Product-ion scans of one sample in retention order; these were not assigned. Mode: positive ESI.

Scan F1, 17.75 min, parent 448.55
173.1064 = 12
212.8327 = 3
214.2169 = 8
215.0301 = 5
230.9677 = 3
261.1624 = 4
279.1976 = 21
286.7970 = 3
306.0507 = 5
342.1788 = 5
353.9217 = 7
357.7795 = 4
358.7849 = 7
388.4400 = 4
406.1510 = 6
410.3946 = 100
411.6743 = 15
412.3867 = 48
416.3254 = 15
430.2909 = 100
431.3703 = 28
432.3123 = 8

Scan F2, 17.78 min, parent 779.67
438.0902 = 3
462.3253 = 2
466.1952 = 8
485.3264 = 3
498.1275 = 4
500.2820 = 5
501.1916 = 4
528.7137 = 3
529.6825 = 60
530.5388 = 100
531.2509 = 31
560.0905 = 5
561.1531 = 3
562.2035 = 9
563.2921 = 4
564.2983 = 3
598.1372 = 2
620.0353 = 3

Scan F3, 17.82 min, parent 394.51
132.0821 = 5
132.9034 = 3
134.9688 = 3
167.9345 = 6
168.9826 = 9
169.9955 = 100
170.9178 = 74
172.0144 = 2
186.0344 = 4
187.9887 = 43
189.0956 = 4
222.1790 = 2
236.2539 = 3
254.0964 = 5
310.1314 = 3
338.4115 = 2
356.3098 = 14
358.3711 = 2
362.2219 = 2
376.2295 = 7

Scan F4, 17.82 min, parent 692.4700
443.2913 = 100
444.1777 = 56
480.4647 = 25
481.2841 = 6

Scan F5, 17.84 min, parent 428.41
168.8466 = 4
170.8238 = 3
188.9305 = 2
255.1252 = 4
276.9071 = 6
285.1941 = 3
286.2736 = 6
312.2662 = 3
329.8270 = 3
385.6854 = 7
386.6885 = 4
390.2774 = 5
392.6856 = 4
394.3132 = 5
395.3388 = 11
396.3265 = 100
399.0646 = 3
404.0912 = 3
410.3924 = 3
411.7791 = 5
413.1555 = 6
414.9422 = 2

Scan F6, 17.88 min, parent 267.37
95.0715 = 7
108.9000 = 24
121.0072 = 8
122.9061 = 7
130.9873 = 10
145.1274 = 20
147.0689 = 7
155.0703 = 10
157.0886 = 25
159.0678 = 24
169.0129 = 34
171.0787 = 25
172.9753 = 33
183.0998 = 35
185.0541 = 27
197.0727 = 76
211.0591 = 100
224.0737 = 22
225.2117 = 71
226.2289 = 7
238.9943 = 20
252.0253 = 11

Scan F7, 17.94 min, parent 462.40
149.0973 = 3
166.1050 = 4
199.1472 = 5
206.2259 = 5
219.9999 = 5
223.1011 = 5
279.3321 = 9
337.3040 = 35
363.1318 = 39
364.2529 = 8
379.2353 = 4
380.2685 = 8
381.3248 = 4
398.2784 = 23
406.1783 = 9
412.4251 = 4
424.4795 = 7
426.3745 = 100
427.3990 = 28
430.4506 = 6
434.3006 = 43
443.8651 = 6

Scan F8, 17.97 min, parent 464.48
166.2149 = 5
187.8036 = 6
279.2232 = 4
316.2881 = 5
327.9546 = 5
337.2642 = 11
338.1639 = 9
365.1844 = 47
366.1936 = 6
376.0249 = 5
380.3358 = 6
382.3894 = 8
398.3249 = 22
399.3451 = 5
418.3362 = 5
426.2875 = 100
427.2506 = 24
428.3541 = 12
432.3847 = 5
436.4072 = 51
437.3959 = 21
446.1639 = 4

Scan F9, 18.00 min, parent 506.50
186.8576 = 6
214.2044 = 8
249.0500 = 12
292.3162 = 7
370.7845 = 10
391.2747 = 24
392.2297 = 7
421.4502 = 7
425.3870 = 8
436.2570 = 8
442.3837 = 76
443.3981 = 27
446.1940 = 18
452.4655 = 28
461.8763 = 11
468.3172 = 91
469.4044 = 46
470.3535 = 66
474.3050 = 53
478.1658 = 29
488.2374 = 100
489.4034 = 18

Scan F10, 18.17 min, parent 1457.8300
657.4742 = 13
658.4974 = 3
817.4532 = 8
818.3580 = 2
875.6010 = 2
1031.5475 = 2
1129.6532 = 100
1130.6211 = 43
1201.5759 = 35
1202.5697 = 14
1359.7096 = 10
1360.6533 = 6
1387.6842 = 5
1388.7920 = 3

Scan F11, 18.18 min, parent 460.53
228.1169 = 6
283.7419 = 2
286.1638 = 3
305.9275 = 3
318.1200 = 4
389.3691 = 4
392.9841 = 6
399.2144 = 2
416.4635 = 3
424.2675 = 100
425.3682 = 19
428.2215 = 27
431.7608 = 3
442.4250 = 13
443.2334 = 3

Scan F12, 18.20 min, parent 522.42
184.0171 = 15
247.0063 = 31
260.1702 = 13
264.0261 = 12
266.1765 = 24
424.3315 = 52
425.3356 = 52
432.2346 = 12
433.3785 = 56
434.3767 = 91
435.4794 = 16
457.3669 = 13
461.2495 = 66
462.3041 = 100
463.3695 = 30
479.3738 = 16
480.3113 = 32
484.3481 = 46
485.3095 = 39
493.3313 = 49
494.2696 = 44
504.5200 = 18

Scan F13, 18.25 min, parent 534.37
261.0866 = 27
278.1509 = 29
279.1101 = 9
396.2510 = 23
424.3236 = 57
425.3050 = 14
432.3315 = 85
433.3890 = 17
442.3466 = 16
460.2499 = 100
461.4131 = 23
470.3863 = 22
474.4461 = 11
478.3634 = 60
479.3071 = 18
484.1489 = 15
498.3914 = 58
499.4631 = 23
506.2255 = 63
507.3873 = 26
515.5734 = 10
516.2136 = 52

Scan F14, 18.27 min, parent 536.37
183.9890 = 11
233.0132 = 12
260.1496 = 11
261.0610 = 33
278.1991 = 17
279.1138 = 11
280.2056 = 38
370.2416 = 12
424.2340 = 46
425.2793 = 22
434.4102 = 51
461.2331 = 28
462.2127 = 100
470.2509 = 17
479.3456 = 14
480.3153 = 47
498.4823 = 35
499.3130 = 25
507.2267 = 26
508.2746 = 60
509.3001 = 12
517.9928 = 22

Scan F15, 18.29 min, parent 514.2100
164.0351 = 2
203.0921 = 3
370.1957 = 3
378.4408 = 3
379.3766 = 8
380.2955 = 8
402.3742 = 3
403.2206 = 4
406.1569 = 2
407.2044 = 5
408.2458 = 5
425.0479 = 3
426.2095 = 3
480.3183 = 10
481.2407 = 79
482.2302 = 100
495.5649 = 3

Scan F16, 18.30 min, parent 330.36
127.9874 = 21
140.0887 = 2
154.0819 = 2
169.9711 = 5
171.8583 = 11
182.0771 = 19
194.1324 = 5
276.1614 = 79
294.2451 = 100

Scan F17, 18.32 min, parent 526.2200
269.8798 = 36
350.8413 = 38
444.6765 = 44
450.3711 = 29
451.5015 = 100
458.4775 = 44
466.2788 = 70
466.9927 = 32
475.7303 = 93
478.2409 = 29
481.5356 = 22
484.8242 = 32
488.0158 = 26
489.0630 = 24
493.0637 = 42
494.3163 = 85
495.5334 = 93
496.3857 = 33
498.1711 = 95
507.5030 = 23
508.2037 = 36
516.4894 = 21

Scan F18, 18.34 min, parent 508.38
189.1893 = 3
207.2145 = 5
276.1802 = 100
277.1909 = 4
300.1777 = 11
302.1495 = 60
304.1159 = 21
322.2577 = 3
396.4626 = 2
417.9754 = 14
436.2970 = 37
452.3861 = 3
490.2588 = 3

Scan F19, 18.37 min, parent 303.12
147.1676 = 21
160.1901 = 24
162.8760 = 12
173.8279 = 12
174.9039 = 39
201.2390 = 100
203.2390 = 15
225.2499 = 13
234.8804 = 27
249.2690 = 50
250.2445 = 36
251.8145 = 87
257.0719 = 26
259.1108 = 25
267.0620 = 14
274.7192 = 100
275.9124 = 18
290.8478 = 92
292.1329 = 71

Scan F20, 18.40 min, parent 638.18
288.8256 = 4
423.4904 = 2
424.1485 = 17
441.3400 = 13
442.0362 = 69
518.3048 = 3
570.2615 = 100
591.7646 = 94

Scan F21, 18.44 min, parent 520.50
236.2422 = 21
247.1455 = 21
264.0895 = 16
363.1977 = 13
370.2805 = 7
396.3514 = 10
424.4539 = 53
425.4030 = 13
432.3827 = 58
433.3193 = 19
442.2931 = 9
456.2096 = 25
460.1844 = 100
461.4190 = 23
478.2794 = 28
479.4261 = 11
484.2549 = 51
485.3970 = 9
488.2213 = 7
492.3247 = 36
493.3404 = 15
502.1773 = 10

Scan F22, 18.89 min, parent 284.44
87.8909 = 100
88.9994 = 3
101.9309 = 27
156.1610 = 2
254.2379 = 3

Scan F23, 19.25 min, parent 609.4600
515.5281 = 4
531.3604 = 24
532.4399 = 9
549.4235 = 3
559.3279 = 10
560.4495 = 5
563.3854 = 4
564.2725 = 2
577.2741 = 6
578.4572 = 3
591.3112 = 100
592.2865 = 34

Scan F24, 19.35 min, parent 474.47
159.9196 = 7
173.0465 = 7
214.1429 = 10
216.0622 = 7
256.1597 = 6
298.1247 = 8
307.2271 = 10
319.7517 = 6
362.2054 = 19
383.2299 = 38
423.3882 = 7
431.0054 = 8
438.3923 = 100
439.5178 = 28
442.2983 = 20
443.3095 = 6
447.4665 = 38
455.2680 = 14
456.4485 = 88
457.3978 = 27
459.2007 = 10
460.3325 = 15

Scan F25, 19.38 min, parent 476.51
172.8254 = 3
239.0823 = 4
269.0565 = 2
275.8714 = 3
279.1733 = 4
300.9550 = 3
305.1003 = 3
308.3337 = 4
364.3215 = 2
416.1834 = 4
438.3495 = 100
439.4220 = 12
440.2986 = 11
444.2109 = 35
445.4520 = 7
447.4806 = 3
458.3702 = 49
459.6974 = 16
461.3036 = 5
462.4831 = 3

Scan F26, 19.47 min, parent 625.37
503.4308 = 3
521.1951 = 22
522.4272 = 8
538.2202 = 100
539.3650 = 30
547.3024 = 3
565.3759 = 40
566.3629 = 24
567.2958 = 4
581.2716 = 48
582.4247 = 13
597.1517 = 4
607.3319 = 86
608.3600 = 31

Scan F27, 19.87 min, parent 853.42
505.4095 = 3
537.4375 = 3
597.0465 = 11
615.2775 = 51
627.5620 = 25
629.3627 = 4
645.4259 = 15
699.5072 = 20
700.3590 = 4
711.4362 = 4
729.3974 = 100
730.5934 = 5
737.6260 = 10
753.5079 = 6
755.0377 = 7
755.6525 = 22
771.3949 = 3
773.4774 = 4
784.8898 = 3
817.4392 = 9
835.2557 = 61
836.3007 = 3

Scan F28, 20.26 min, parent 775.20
339.1166 = 2
399.0490 = 12
571.4277 = 10
595.3679 = 2
613.2849 = 22
655.2871 = 10
673.1417 = 100
714.5076 = 3
715.1522 = 76

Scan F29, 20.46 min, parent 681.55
221.2406 = 3
435.3398 = 6
440.3476 = 4
449.3214 = 12
450.3297 = 3
467.2027 = 6
509.2480 = 24
510.2844 = 4
511.4836 = 4
527.3638 = 89
528.3749 = 20
529.4750 = 4
572.6099 = 2
589.3289 = 22
590.4254 = 7
603.4199 = 51
604.4418 = 17
621.4264 = 43
622.4713 = 11
644.5745 = 2
663.3430 = 100
664.5056 = 31

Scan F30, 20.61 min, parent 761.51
325.2898 = 8
533.2226 = 7
535.4128 = 100
536.4319 = 10
551.0892 = 85
552.2343 = 10
742.6670 = 3

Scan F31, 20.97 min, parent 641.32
207.2607 = 14
225.0375 = 20
275.1093 = 21
283.1388 = 47
289.3324 = 21
319.2376 = 12
355.4003 = 14
359.3109 = 19
377.4411 = 26
411.4138 = 18
433.2669 = 12
467.3225 = 17
471.1714 = 15
489.3526 = 15
545.5208 = 17
549.3972 = 100
563.5640 = 44
581.1212 = 58
581.8671 = 20
585.2408 = 21
622.5372 = 16
623.3788 = 60

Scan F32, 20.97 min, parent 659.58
238.9301 = 16
259.2421 = 10
293.2048 = 9
355.2987 = 7
357.2531 = 17
373.3646 = 10
377.3989 = 13
411.4929 = 8
431.4612 = 14
432.9665 = 9
435.1529 = 9
463.5379 = 8
470.9173 = 9
517.4816 = 17
523.7733 = 11
549.2827 = 13
563.1520 = 6
581.3348 = 27
587.4255 = 7
623.5800 = 16
641.2109 = 100
642.2369 = 19

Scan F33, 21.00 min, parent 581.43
173.0639 = 14
208.7997 = 15
211.1297 = 13
235.2471 = 15
263.3234 = 23
265.1230 = 12
277.1217 = 19
289.2793 = 15
291.1941 = 14
299.2109 = 16
301.3753 = 14
303.0558 = 12
329.3943 = 20
355.3704 = 49
383.3483 = 20
393.3220 = 18
409.3615 = 16
411.2325 = 58
425.3810 = 15
489.2134 = 17
525.4646 = 29
563.3887 = 100

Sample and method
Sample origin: Okeania hirsuta
Dataset: Cyanobacteria, Okeania hirsuta
